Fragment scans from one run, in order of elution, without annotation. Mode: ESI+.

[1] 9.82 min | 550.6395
M/Z:
138.903,158.968,213.069,216.001,219.929,271.000,272.951,276.872,283.114,298.347,331.922,341.149,384.182,405.357,431.377,435.311,453.240,478.201,515.953,548.648,550.635
height:
74,67,93,129,69,23,91,21,79,140,72,67,68,72,82,100,110,91,107,48,999

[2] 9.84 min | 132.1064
M/Z:
86.101,132.104
height:
226,999

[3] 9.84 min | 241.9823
M/Z:
175.185,178.181
height:
999,881

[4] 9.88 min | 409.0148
M/Z:
80.947,82.947,152.967,156.941,158.968,165.159,173.989,177.078,190.901,193.080,195.970,199.004,216.000,217.013,217.047,234.968,237.983,238.018,238.980,270.992,273.965,280.981,293.174,295.117,295.156,295.896,309.115,350.098,350.156,363.908,365.163,373.239,407.126,407.230,407.267,407.305
height:
92,49,200,31,31,31,95,39,46,45,32,41,546,51,32,36,999,32,44,39,33,63,32,55,38,77,32,34,34,37,41,33,40,90,39,32

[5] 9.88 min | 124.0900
M/Z:
84.048,124.089
height:
27,999

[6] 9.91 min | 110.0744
M/Z:
108.518,110.072
height:
270,999

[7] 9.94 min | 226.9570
M/Z:
158.969
height:
999

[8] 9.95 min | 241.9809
M/Z:
173.991,195.970,202.031,213.992,219.013
height:
704,989,601,999,500

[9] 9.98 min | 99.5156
M/Z:
78.002,78.999,79.017,84.945,84.997,87.006,88.005,88.027,89.003,90.949,92.953,96.012,97.011,98.014
height:
162,238,81,86,86,584,382,562,233,69,93,154,999,206

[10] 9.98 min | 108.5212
M/Z:
79.018,87.004,89.002,90.947,91.016,98.015
height:
361,453,361,273,365,999

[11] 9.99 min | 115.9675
M/Z:
101.953,110.951,115.967
height:
43,25,999

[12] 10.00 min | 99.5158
M/Z:
77.999,79.004,79.020,79.996,87.005,88.005,88.025,88.080,89.006,90.013,91.990,94.948,97.010,97.031,98.009
height:
266,160,486,141,668,420,999,178,310,124,190,118,721,151,302

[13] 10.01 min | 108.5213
M/Z:
78.000,87.006,89.964,91.013,98.014,100.012
height:
717,686,355,870,999,748

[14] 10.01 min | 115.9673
M/Z:
93.039,115.967
height:
197,999

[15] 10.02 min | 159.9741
M/Z:
84.962,90.950,96.972,97.970,99.942,101.952,112.953,113.965,114.955,115.017,115.965,118.942,118.964,130.980,131.973,135.972,140.964,141.960,146.847
height:
168,106,133,479,150,183,197,347,177,93,440,148,137,144,261,223,362,999,150

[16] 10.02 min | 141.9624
M/Z:
97.968,98.966,108.968,112.949,114.957,118.948,125.995,126.963,132.968,133.975,141.959
height:
508,446,285,334,338,310,248,248,54,574,999

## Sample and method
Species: Homo sapiens
Instrument: maXis
Preparation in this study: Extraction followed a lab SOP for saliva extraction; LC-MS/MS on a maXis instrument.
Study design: Cultures of human cells and their media were analysed by LC-MS on a maXis instrument.
Material: cell culture
Method: maXis
Project: Human cell cultures
Tags: cell cultures, media
